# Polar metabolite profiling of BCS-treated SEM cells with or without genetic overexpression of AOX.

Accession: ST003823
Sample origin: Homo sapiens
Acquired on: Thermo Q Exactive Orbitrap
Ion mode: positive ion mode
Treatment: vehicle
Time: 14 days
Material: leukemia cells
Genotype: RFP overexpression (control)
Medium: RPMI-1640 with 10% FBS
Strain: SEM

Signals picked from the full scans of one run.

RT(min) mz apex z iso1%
4.45 136.061 1.2e7 1 6
4.55 220.117 4.9e6 - -
4.60 114.066 2.3e6 1 6
4.60 114.091 8.0e5 - -
4.62 117.085 1.7e6 1 4
4.67 289.054 1.9e6 1 12
4.79 114.091 7.2e5 - -
4.89 148.060 1.4e6 - -
5.01 88.075 1.6e6 1 5
5.06 166.086 1.2e7 1 10
5.09 120.080 4.7e6 1 1
5.11 175.110 1.9e6 - -
5.13 176.113 2.4e7 - -
5.13 129.104 1.1e7 - -
5.13 166.086 1.1e7 - -
5.16 128.101 8.0e5 - -
5.18 149.059 1.6e6 - -
5.18 367.003 1.6e6 - -
5.18 315.121 6.7e5 - -
5.18 185.092 6.4e5 1 13
5.21 130.159 2.5e6 1 9
5.21 114.091 7.3e5 - -
5.35 158.117 5.3e6 1 8
5.35 140.107 7.9e5 1 13
5.40 413.981 1.6e6 1 12
5.45 86.096 9.0e5 - -
5.52 139.119 7.4e6 - -
5.55 414.003 1.9e8 1 18
5.55 809.971 1.2e7 1 36
5.57 378.967 2.0e6 1 18
5.69 127.061 2.2e6 - -
5.72 353.115 2.9e6 1 17
5.74 415.096 1.3e6 1 15
5.74 144.982 9.4e5 - -
5.74 431.091 7.8e5 1 16
5.77 139.119 1.4e7 - -
5.77 364.987 2.0e6 1 15
5.77 336.022 9.7e5 - -
5.79 337.030 7.3e6 1 15
5.79 301.047 3.3e6 1 13
5.79 168.011 3.2e6 1 7
5.79 319.019 2.1e6 1 14
5.79 351.008 2.1e6 - -
5.82 418.959 4.5e6 1 16
5.82 127.061 4.3e6 1 5
5.82 335.014 1.1e6 - -
5.84 212.095 5.0e6 1 7
5.84 204.122 3.7e6 1 10
5.87 814.927 2.1e6 1 35
5.87 112.050 6.6e5 - -
5.89 86.096 5.7e6 - -
5.89 434.933 1.1e6 1 16
5.99 119.089 3.0e6 1 3
6.01 118.086 5.3e7 1 0
6.01 132.102 3.5e7 1 7
6.01 86.096 1.1e7 1 6
6.01 120.065 4.4e6 - -
6.01 114.091 9.8e5 - -
6.04 139.119 2.7e7 1 0
6.04 92.110 6.3e6 - -
6.04 119.089 3.1e6 1 3
6.04 171.112 1.7e6 - -
6.04 138.115 8.9e5 - -
6.04 136.061 6.8e5 - -
6.11 133.072 8.4e5 - -
6.19 156.072 8.5e6 - -
6.19 102.055 7.8e6 - -
6.19 150.058 3.9e6 - -
6.23 130.159 1.7e6 - -
6.26 120.065 6.9e6 1 5
6.31 102.055 1.1e7 1 4
6.31 203.102 8.1e5 1 10
6.33 188.070 5.9e6 1 13
6.33 205.097 5.1e6 1 12
6.38 156.072 2.5e7 - -
6.38 150.058 1.0e7 1 6
6.38 138.048 8.6e6 - -
6.38 133.031 3.9e6 1 6
6.38 155.068 1.1e6 - -
6.38 100.112 7.2e5 - -
6.41 109.063 1.3e6 - -
6.41 158.067 1.2e6 - -
6.68 102.127 9.9e5 1 7
6.71 113.107 1.1e6 - -
6.76 171.112 1.6e6 - -
6.76 152.056 1.5e6 1 5
6.78 104.070 7.2e5 - -
6.86 158.154 1.1e6 - -
6.99 129.102 2.3e6 1 6
7.04 120.065 8.7e6 1 4
7.06 173.201 1.0e6 1 11
7.06 165.051 8.0e5 1 5
7.11 418.959 4.5e6 - -
7.11 414.004 4.1e6 1 15
7.11 367.003 3.6e6 - -
7.11 337.030 2.7e6 1 14
7.11 88.112 2.3e6 1 5
7.11 185.092 1.0e6 - -
7.11 132.102 8.1e5 - -
7.11 168.011 7.3e5 - -
7.11 319.019 6.8e5 - -
7.14 72.081 1.1e6 - -
7.16 118.086 7.3e6 1 6
7.16 257.076 5.7e6 1 10
7.16 77.091 2.3e6 - -
7.16 388.985 2.2e6 1 17
7.16 139.050 1.2e6 1 7
7.16 230.186 1.2e6 1 11
7.16 256.092 1.1e6 1 12
7.16 130.050 7.0e5 - -
7.16 182.048 6.9e5 - -
7.16 404.959 6.8e5 - -
7.19 124.100 7.3e6 - -
7.19 282.082 3.1e6 1 11
7.19 275.087 1.7e6 1 11
7.19 303.081 1.1e6 1 11
7.21 170.092 2.9e6 1 7
7.24 74.096 1.5e6 - -
7.24 160.133 6.8e5 - -
7.26 116.070 1.5e8 - -
7.26 88.075 1.4e6 1 5
7.29 75.075 1.7e6 - -
7.29 156.101 7.8e5 1 10
7.31 122.084 3.3e7 - -
7.31 70.065 4.0e6 1 7
7.31 121.081 1.2e6 - -
7.31 116.067 9.7e5 - -
7.34 116.066 1.2e6 - -
7.34 384.151 8.1e5 1 10
7.36 117.074 9.1e6 - -
7.36 378.137 4.3e6 1 16
7.36 130.159 1.0e6 - -
7.39 245.065 1.4e6 1 15
7.41 263.075 5.1e6 1 11
7.51 454.175 1.1e6 1 11
7.54 192.108 2.7e7 - -
7.54 182.081 1.5e7 1 10
7.54 174.084 6.0e6 - -
7.54 145.099 5.4e6 - -
7.54 136.075 4.1e6 1 8
7.54 165.054 3.8e6 1 9
7.54 130.067 1.8e6 - -
7.54 191.105 1.8e6 - -
7.54 156.074 1.1e6 - -
7.54 127.076 1.1e6 - -
7.54 123.044 1.1e6 1 7
7.59 256.092 3.3e6 1 11
7.59 170.092 2.9e6 1 8
7.64 128.070 7.1e5 1 7
7.66 206.102 1.0e6 1 10
7.81 162.112 1.1e7 1 8
7.86 274.103 7.4e5 1 12
7.89 146.117 2.9e6 1 7
7.94 175.107 1.6e6 - -
8.04 175.107 2.5e6 1 8
8.07 166.053 6.6e6 1 5
8.09 198.089 1.1e6 1 8
8.12 172.067 1.1e6 - -
8.14 203.066 1.2e6 1 8
8.17 74.096 3.1e6 1 5
8.19 174.039 4.0e6 - -
8.22 204.086 9.5e5 - -
8.24 269.039 2.3e6 1 7
8.24 232.081 1.3e6 1 11
8.24 438.098 1.2e6 1 14
8.27 247.057 8.2e6 1 6
8.27 323.011 5.3e6 1 8
8.27 319.004 1.2e6 1 11
8.27 344.992 1.1e6 - -
8.29 212.095 1.9e7 1 8
8.29 116.070 4.8e6 - -
8.29 210.060 4.0e6 1 6
8.29 225.071 2.0e6 1 6
8.29 209.076 1.9e6 1 6
8.29 202.034 1.8e6 1 7
8.29 717.054 1.6e6 1 5
8.29 104.070 1.6e6 - -
8.29 208.045 1.6e6 1 8
8.29 446.051 1.2e6 - -
8.29 444.054 1.1e6 - -
8.29 146.044 1.1e6 - -
8.29 148.060 1.0e6 - -
8.29 342.042 9.3e5 - -
8.29 122.084 8.6e5 - -
8.29 250.091 7.9e5 1 9
8.29 130.050 7.0e5 - -
8.29 166.071 6.6e5 - -
8.32 192.050 5.2e7 1 7
8.32 174.039 1.2e7 1 7
8.32 713.060 3.5e6 1 7
8.32 711.063 2.7e6 1 7
8.32 338.049 2.5e6 - -
8.32 340.045 1.9e6 - -
8.32 190.034 1.8e6 1 6
8.32 709.066 1.4e6 1 8
8.32 336.052 1.3e6 - -
8.32 156.029 1.2e6 1 9
8.32 319.019 1.1e6 1 16
8.32 338.340 1.1e6 1 29
8.32 177.043 1.0e6 - -
8.32 448.048 8.0e5 - -
8.32 499.055 7.5e5 - -
8.34 337.030 3.7e6 1 13
8.34 214.032 1.9e6 1 7
8.34 179.040 9.1e5 - -
8.34 257.076 8.8e5 1 11
8.34 173.055 7.8e5 - -
8.34 285.046 7.5e5 - -
8.34 239.138 6.8e5 1 15
8.34 144.029 6.4e5 - -
8.37 232.042 5.4e6 1 7
8.37 171.112 1.5e6 - -
8.37 191.066 1.0e6 1 8
8.39 165.087 2.8e6 1 6
8.39 230.026 1.7e6 1 6
8.52 116.070 5.6e6 - -
8.52 122.084 1.1e6 - -
8.52 247.092 8.5e5 - -
8.52 141.999 7.8e5 - -
8.59 203.066 7.8e5 1 8
8.65 120.065 1.1e7 1 4
8.65 125.076 5.4e6 - -
8.65 102.055 1.8e6 1 5
8.65 74.060 1.1e6 - -
8.65 107.065 7.3e5 - -
8.65 78.067 6.5e5 - -
8.72 86.060 2.0e6 1 5
8.74 165.087 1.9e7 - -
8.74 156.076 1.1e7 1 7
8.74 118.079 2.1e6 - -
8.74 164.084 7.7e5 - -
8.77 132.065 7.9e7 1 0
8.77 133.068 5.2e6 1 2
8.77 355.066 9.7e5 1 11
8.77 114.055 6.5e5 - -
8.79 132.076 2.2e7 1 5
8.79 86.060 2.0e6 1 5
8.82 189.196 1.5e6 1 10
8.84 441.160 3.2e7 1 21
8.84 132.076 2.0e7 1 5
8.84 280.091 9.8e5 1 18
8.87 104.107 8.7e6 1 5
8.87 126.022 2.0e6 - -
8.89 258.109 1.3e8 1 9
8.89 165.088 1.7e7 - -
8.89 156.076 9.5e6 - -
8.89 94.062 3.0e6 - -
8.89 249.107 9.9e5 1 13
8.89 129.066 8.4e5 - -
8.89 442.126 7.0e5 - -
8.92 90.055 8.7e6 1 3
8.92 232.042 2.8e6 1 5
8.92 231.097 7.8e5 - -
8.92 230.026 7.7e5 - -
8.92 184.073 6.4e5 - -
8.94 333.085 3.9e7 1 12
8.94 336.088 5.8e6 1 10
8.94 94.062 3.2e6 - -
8.94 319.019 1.5e6 1 17
8.94 666.128 1.1e6 1 29
8.94 143.056 6.4e5 - -
8.97 337.029 5.0e6 1 14
8.97 174.039 2.9e6 1 8
8.97 210.060 1.3e6 - -
8.97 345.054 6.8e5 1 18
8.99 126.022 2.5e7 1 2
8.99 192.050 5.8e6 1 7
8.99 148.060 2.9e6 - -
8.99 251.036 1.8e6 - -
8.99 110.027 1.5e6 - -
9.02 141.018 1.1e7 1 6
9.02 199.021 6.2e6 1 7
9.02 95.012 4.3e6 1 5
9.02 84.044 2.1e6 - -
9.02 486.070 8.0e5 1 17
9.02 323.093 7.8e5 - -
9.02 85.028 7.2e5 - -
9.04 177.039 4.4e7 1 7
9.04 129.018 5.6e6 1 6
9.04 194.065 4.4e6 1 6
9.04 159.028 9.5e5 - -
9.04 113.023 8.9e5 - -
9.07 368.080 2.4e6 1 15
9.07 367.003 1.2e6 - -
9.07 394.076 9.9e5 - -
9.07 373.035 9.4e5 - -
9.09 378.081 4.0e6 1 14
9.09 360.059 2.9e6 - -
9.09 110.027 2.7e6 - -
9.09 377.085 1.0e6 - -
9.11 170.057 3.6e7 1 5
9.11 361.055 1.2e7 1 14
9.11 348.068 6.1e6 1 10
9.11 72.080 6.7e5 - -
9.14 84.044 9.5e6 - -
9.16 232.081 8.4e5 1 9
9.16 102.055 7.5e5 - -
9.19 237.005 1.2e6 - -
9.19 233.076 7.2e5 - -
9.21 130.050 2.8e8 1 0
9.21 147.076 2.3e8 1 0
9.21 131.053 1.6e7 1 2
9.21 84.044 1.3e7 1 4
9.21 101.071 3.8e6 1 5
9.21 148.073 1.7e6 - -
9.21 255.016 1.1e6 - -
9.24 148.079 1.4e7 1 2
9.24 171.076 4.9e6 1 7
9.24 332.560 1.1e6 2 41
9.24 102.127 8.4e5 - -
9.26 664.112 8.9e6 1 22
9.26 87.055 3.3e6 - -
9.26 116.034 1.7e6 - -
9.26 284.028 8.7e5 2 40
9.26 123.055 8.2e5 - -
9.26 136.061 6.8e5 - -
9.26 848.124 6.7e5 1 38
9.31 74.023 1.2e6 - -
9.31 189.196 6.5e5 - -
9.34 133.060 1.3e8 1 5
9.34 87.055 9.7e6 1 3
9.34 116.034 5.4e6 1 5
9.34 134.057 9.9e5 - -
9.36 493.109 2.0e6 1 18
9.36 88.039 1.2e6 - -
9.36 375.038 9.4e5 - -
9.36 263.086 8.6e5 - -
9.38 90.055 2.9e6 1 3
9.38 191.066 2.2e6 1 6
9.38 347.070 1.1e6 - -
9.38 276.997 1.0e6 - -
9.41 383.037 8.0e6 1 13
9.41 382.041 2.2e6 - -
9.41 335.080 1.7e6 - -
9.41 399.010 1.2e6 1 14
9.41 257.076 1.1e6 1 15
9.41 224.076 9.6e5 - -
9.41 88.112 8.9e5 - -
9.41 190.071 7.9e5 - -
9.43 76.039 8.1e5 - -
9.46 104.070 6.7e6 1 4
9.46 162.076 3.1e6 1 6
9.46 87.044 1.3e6 - -
9.46 86.060 1.3e6 - -
9.46 110.057 1.2e6 - -
9.46 180.086 9.4e5 - -
9.48 154.074 2.3e6 - -
9.56 131.117 2.0e6 - -
9.56 355.066 1.4e6 1 12
9.56 252.107 8.8e5 1 11
9.56 130.044 6.6e5 - -
9.58 171.076 1.8e6 1 10
9.58 146.165 7.1e5 - -
9.61 148.060 1.9e8 1 5
9.61 130.050 9.1e7 1 0
9.61 149.063 1.2e7 1 2
9.61 84.044 1.2e7 1 4
9.61 102.055 9.5e6 1 4
9.61 154.074 5.6e6 - -
9.61 131.053 4.6e6 1 11
9.61 216.062 2.3e6 1 6
9.61 136.063 1.5e6 - -
9.61 131.034 1.1e6 - -
9.61 238.044 8.3e5 - -
9.61 170.042 6.4e5 - -
9.66 131.118 2.6e6 1 8
9.68 399.142 6.7e6 1 18
9.68 114.091 1.6e6 1 7
9.71 339.106 2.3e6 - -
9.71 176.103 1.1e6 - -
9.71 130.159 7.4e5 1 12
9.73 147.076 9.5e6 - -
9.73 258.109 2.1e6 - -
9.73 132.065 1.6e6 - -
9.73 185.070 1.4e6 - -
9.73 159.076 1.3e6 - -
9.73 98.984 9.0e5 - -
9.73 156.042 8.3e5 - -
9.73 116.070 7.7e5 - -
9.76 184.073 4.5e8 1 6
9.76 206.055 2.6e6 1 7
9.76 124.999 2.1e6 - -
9.76 389.119 8.7e5 - -
9.78 367.137 6.1e7 1 11
9.78 427.103 2.1e6 1 13
9.78 134.044 1.6e6 - -
9.78 395.158 8.0e5 - -
9.81 139.055 8.6e5 - -
9.83 184.080 1.7e6 - -
9.83 184.007 7.9e5 - -
9.86 262.050 8.9e6 1 4
9.88 688.127 3.6e6 1 31
9.88 189.196 1.4e6 - -
9.88 691.131 6.8e5 1 25
9.91 505.068 4.0e7 1 20
9.91 508.071 6.6e6 1 18
9.95 527.050 1.2e6 1 20
9.95 173.021 9.8e5 - -
10.00 148.060 1.9e7 1 6
10.00 166.071 1.5e7 - -
